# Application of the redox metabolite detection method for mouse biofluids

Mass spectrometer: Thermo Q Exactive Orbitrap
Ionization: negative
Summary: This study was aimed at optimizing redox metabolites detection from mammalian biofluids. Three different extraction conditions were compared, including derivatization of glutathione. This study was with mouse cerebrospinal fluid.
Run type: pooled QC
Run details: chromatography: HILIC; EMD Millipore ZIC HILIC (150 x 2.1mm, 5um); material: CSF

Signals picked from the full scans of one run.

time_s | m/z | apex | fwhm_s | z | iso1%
137 | 129.093 | 2.0e5 | 6 | - | -
137 | 169.088 | 4.9e4 | 166 | - | -
137 | 255.246 | 4.4e4 | 5 | - | -
137 | 166.023 | 3.0e4 | 26 | - | -
139 | 76.970 | 2.5e5 | 26 | - | -
139 | 89.025 | 2.5e5 | 5 | - | -
139 | 87.045 | 1.7e5 | 50 | - | -
139 | 95.980 | 1.6e5 | 24 | - | -
139 | 117.020 | 1.5e5 | 6 | - | -
139 | 115.040 | 1.3e5 | 5 | - | -
139 | 114.936 | 5.9e4 | 26 | - | -
139 | 96.985 | 3.1e4 | 112 | - | -
139 | 151.077 | 2.4e4 | 57 | - | -
139 | 255.221 | 2.3e4 | 6 | - | -
140 | 116.929 | 7.9e4 | 57 | - | -
140 | 215.021 | 7.8e4 | 9 | - | -
140 | 88.988 | 6.0e4 | 74 | - | -
140 | 244.986 | 5.0e4 | 3 | - | -
140 | 153.092 | 3.7e4 | 74 | - | -
140 | 228.016 | 3.7e4 | 5 | - | -
140 | 194.940 | 2.9e4 | 38 | - | -
140 | 191.108 | 2.8e4 | 69 | - | -
140 | 213.016 | 2.6e4 | 74 | - | -
140 | 341.197 | 2.3e4 | 8 | - | -
142 | 149.995 | 3.9e4 | 63 | - | -
142 | 103.999 | 3.8e4 | 112 | - | -
142 | 225.008 | 2.7e4 | 9 | - | -
143 | 100.986 | 2.5e5 | 11 | - | -
143 | 171.103 | 1.5e5 | 81 | 1 | 11
143 | 147.020 | 1.2e5 | 8 | - | -
143 | 207.013 | 7.1e4 | 12 | - | -
143 | 149.098 | 4.1e4 | 157 | - | -
143 | 111.045 | 3.1e4 | 131 | - | -
143 | 90.010 | 2.4e4 | 6 | - | -
143 | 221.155 | 2.3e4 | 3 | - | -
143 | 212.020 | 2.3e4 | 6 | - | -
143 | 224.028 | 2.3e4 | 7 | - | -
145 | 129.092 | 1.5e5 | 6 | - | -
145 | 236.002 | 1.2e5 | 6 | - | -
145 | 154.088 | 7.7e4 | 38 | - | -
145 | 155.108 | 6.0e4 | 178 | - | -
145 | 127.985 | 3.4e4 | 6 | - | -
145 | 103.040 | 3.0e4 | 134 | - | -
146 | 381.001 | 6.8e4 | 6 | 1 | 18
146 | 192.013 | 2.8e5 | 8 | 1 | 8
146 | 515.981 | 2.2e5 | 6 | 1 | 18
146 | 199.976 | 1.3e5 | 6 | - | -
146 | 129.056 | 1.1e5 | 57 | - | -
146 | 112.986 | 8.9e4 | 57 | - | -
146 | 125.988 | 8.6e4 | 6 | - | -
146 | 279.992 | 8.3e4 | 6 | - | -
146 | 277.029 | 7.3e4 | 6 | - | -
146 | 206.004 | 7.3e4 | 8 | - | -
146 | 161.036 | 7.0e4 | 8 | - | -
146 | 503.981 | 6.6e4 | 3 | 1 | 17
146 | 122.025 | 4.7e4 | 127 | - | -
146 | 413.954 | 4.3e4 | 8 | - | -
146 | 351.003 | 3.3e4 | 3 | - | -
146 | 424.991 | 2.6e4 | 6 | - | -
146 | 236.174 | 2.5e4 | 6 | - | -
146 | 303.036 | 2.5e4 | 6 | - | -
148 | 237.125 | 1.8e5 | 122 | - | -
148 | 121.041 | 9.7e4 | 9 | - | -
148 | 143.072 | 7.9e4 | 164 | - | -
148 | 165.067 | 5.7e4 | 6 | - | -
148 | 149.036 | 5.7e4 | 8 | - | -
148 | 199.000 | 5.2e4 | 181 | - | -
148 | 259.034 | 4.4e4 | 5 | - | -
148 | 196.011 | 4.4e4 | 119 | - | -
148 | 163.113 | 4.3e4 | 88 | - | -
148 | 201.040 | 4.0e4 | 6 | - | -
148 | 240.051 | 3.8e4 | 6 | - | -
148 | 109.041 | 3.2e4 | 94 | - | -
148 | 180.034 | 2.8e4 | 71 | - | -
148 | 229.023 | 2.7e4 | 3 | - | -
148 | 107.061 | 2.3e4 | 6 | - | -
149 | 128.997 | 1.6e5 | 26 | - | -
149 | 220.147 | 3.9e4 | 18 | - | -
149 | 96.009 | 2.6e4 | 35 | - | -
149 | 100.041 | 2.6e4 | 41 | - | -
151 | 101.061 | 2.0e5 | 26 | - | -
151 | 146.966 | 9.2e4 | 47 | - | -
151 | 94.993 | 3.5e4 | 30 | - | -
151 | 93.019 | 3.0e4 | 11 | - | -
151 | 237.052 | 2.7e4 | 12 | - | -
151 | 197.155 | 2.6e4 | 23 | - | -
152 | 334.896 | 3.8e4 | 18 | - | -
152 | 100.986 | 2.1e5 | 14 | - | -
152 | 138.020 | 1.8e5 | 20 | - | -
152 | 156.943 | 2.7e4 | 23 | - | -
152 | 107.991 | 2.5e4 | 15 | - | -
154 | 394.966 | 2.0e5 | 3 | 1 | 17
154 | 122.968 | 9.9e4 | 47 | - | -
154 | 306.985 | 2.5e4 | 3 | - | -
154 | 141.056 | 2.5e4 | 41 | - | -
154 | 403.963 | 2.3e4 | 14 | - | -
155 | 182.987 | 1.9e5 | 15 | 1 | 6
155 | 171.012 | 6.8e4 | 12 | - | -
155 | 110.025 | 6.4e4 | 24 | - | -
155 | 290.990 | 4.3e4 | 12 | - | -
157 | 224.083 | 4.6e4 | 12 | - | -
157 | 413.942 | 4.4e4 | 15 | - | -
159 | 135.030 | 2.4e5 | 29 | - | -
159 | 183.995 | 3.7e4 | 12 | - | -
159 | 337.991 | 3.1e4 | 14 | - | -
159 | 426.860 | 2.5e4 | 9 | - | -
160 | 185.009 | 1.2e5 | 14 | - | -
162 | 172.958 | 1.3e5 | 74 | - | -
162 | 149.000 | 1.2e5 | 9 | - | -
162 | 126.976 | 4.4e4 | 53 | - | -
162 | 283.256 | 3.1e4 | 14 | - | -
162 | 93.019 | 3.0e4 | 11 | - | -
163 | 275.041 | 6.2e4 | 14 | - | -
163 | 165.997 | 4.0e4 | 74 | - | -
163 | 207.140 | 2.5e4 | 33 | - | -
165 | 101.025 | 9.0e4 | 60 | - | -
166 | 245.030 | 4.8e4 | 12 | - | -
166 | 256.046 | 2.5e4 | 14 | - | -
166 | 261.937 | 3.2e4 | 11 | - | -
166 | 201.114 | 2.7e4 | 39 | - | -
168 | 170.002 | 1.5e5 | 14 | - | -
168 | 171.999 | 4.2e4 | 12 | - | -
168 | 153.067 | 3.0e4 | 12 | - | -
168 | 211.134 | 2.2e4 | 45 | - | -
169 | 140.979 | 9.1e4 | 68 | - | -
169 | 397.948 | 8.9e4 | 14 | 1 | 16
169 | 284.957 | 5.2e4 | 20 | - | -
169 | 195.004 | 4.0e4 | 71 | - | -
169 | 238.975 | 2.6e4 | 20 | - | -
171 | 147.020 | 1.5e5 | 11 | - | -
171 | 96.978 | 9.9e4 | 9 | - | -
171 | 86.000 | 9.3e4 | 74 | - | -
171 | 150.990 | 8.8e4 | 36 | - | -
172 | 125.036 | 4.3e4 | 15 | - | -
172 | 442.933 | 2.3e4 | 11 | - | -
174 | 83.014 | 3.2e4 | 17 | - | -
174 | 122.033 | 3.1e4 | 173 | - | -
174 | 157.051 | 3.0e4 | 53 | - | -
174 | 159.067 | 2.9e4 | 39 | - | -
175 | 394.966 | 1.1e5 | 4 | - | -
175 | 93.019 | 3.1e4 | 11 | - | -
177 | 95.980 | 1.4e5 | 18 | - | -
177 | 179.989 | 1.0e5 | 179 | - | -
177 | 183.103 | 4.2e4 | 95 | - | -
177 | 112.041 | 2.4e4 | 20 | - | -
178 | 89.025 | 2.2e5 | 11 | - | -
178 | 129.020 | 1.0e5 | 45 | - | -
178 | 366.971 | 5.2e4 | 15 | - | -
178 | 262.975 | 3.2e4 | 21 | - | -
178 | 223.135 | 3.1e4 | 5 | - | -
178 | 144.031 | 3.0e4 | 23 | - | -
178 | 159.019 | 2.8e4 | 14 | - | -
180 | 105.020 | 1.0e5 | 78 | - | -
180 | 96.978 | 9.4e4 | 9 | - | -
180 | 127.040 | 2.9e4 | 172 | - | -
180 | 221.183 | 2.7e4 | 10 | - | -
180 | 93.019 | 2.6e4 | 9 | - | -
181 | 128.997 | 1.7e5 | 18 | - | -
181 | 127.077 | 4.1e4 | 173 | - | -
181 | 324.950 | 2.7e4 | 49 | - | -
181 | 114.020 | 2.3e4 | 23 | - | -
183 | 161.990 | 9.1e4 | 69 | - | -
183 | 123.902 | 5.7e4 | 44 | - | -
183 | 116.935 | 4.0e4 | 38 | - | -
183 | 178.983 | 4.0e4 | 6 | - | -
183 | 94.977 | 3.3e4 | 8 | - | -
183 | 107.935 | 2.7e4 | 24 | - | -
183 | 306.966 | 2.6e4 | 21 | - | -
183 | 197.156 | 2.3e4 | 12 | - | -
184 | 166.055 | 2.2e5 | 182 | - | -
184 | 307.960 | 1.8e5 | 56 | - | -
184 | 188.940 | 1.5e5 | 166 | - | -
184 | 150.990 | 1.1e5 | 38 | - | -
184 | 114.937 | 8.0e4 | 48 | - | -
184 | 194.012 | 7.9e4 | 74 | - | -
184 | 290.980 | 7.8e4 | 15 | 1 | 25
184 | 447.976 | 7.1e4 | 24 | - | -
184 | 196.011 | 3.5e4 | 32 | - | -
184 | 94.984 | 3.3e4 | 6 | - | -
184 | 480.893 | 2.9e4 | 12 | - | -
184 | 378.990 | 2.6e4 | 14 | - | -
184 | 219.969 | 2.4e4 | 29 | - | -
186 | 76.970 | 2.5e5 | 11 | - | -
186 | 89.025 | 2.1e5 | 11 | - | -
186 | 148.998 | 1.3e5 | 5 | - | -
186 | 93.035 | 1.3e5 | 11 | - | -
186 | 116.960 | 5.6e4 | 176 | - | -
186 | 169.996 | 5.5e4 | 5 | - | -
186 | 224.978 | 3.5e4 | 5 | - | -
186 | 100.041 | 2.8e4 | 18 | - | -
186 | 103.040 | 2.6e4 | 27 | - | -
186 | 105.056 | 2.4e4 | 9 | - | -
187 | 100.986 | 2.4e5 | 21 | - | -
187 | 88.004 | 6.6e4 | 164 | - | -
187 | 223.986 | 6.6e4 | 36 | - | -
187 | 179.057 | 5.5e4 | 176 | - | -
187 | 155.072 | 3.2e4 | 27 | - | -
187 | 125.036 | 2.4e4 | 9 | - | -
189 | 154.964 | 2.5e5 | 9 | - | -
189 | 129.093 | 1.8e5 | 57 | - | -
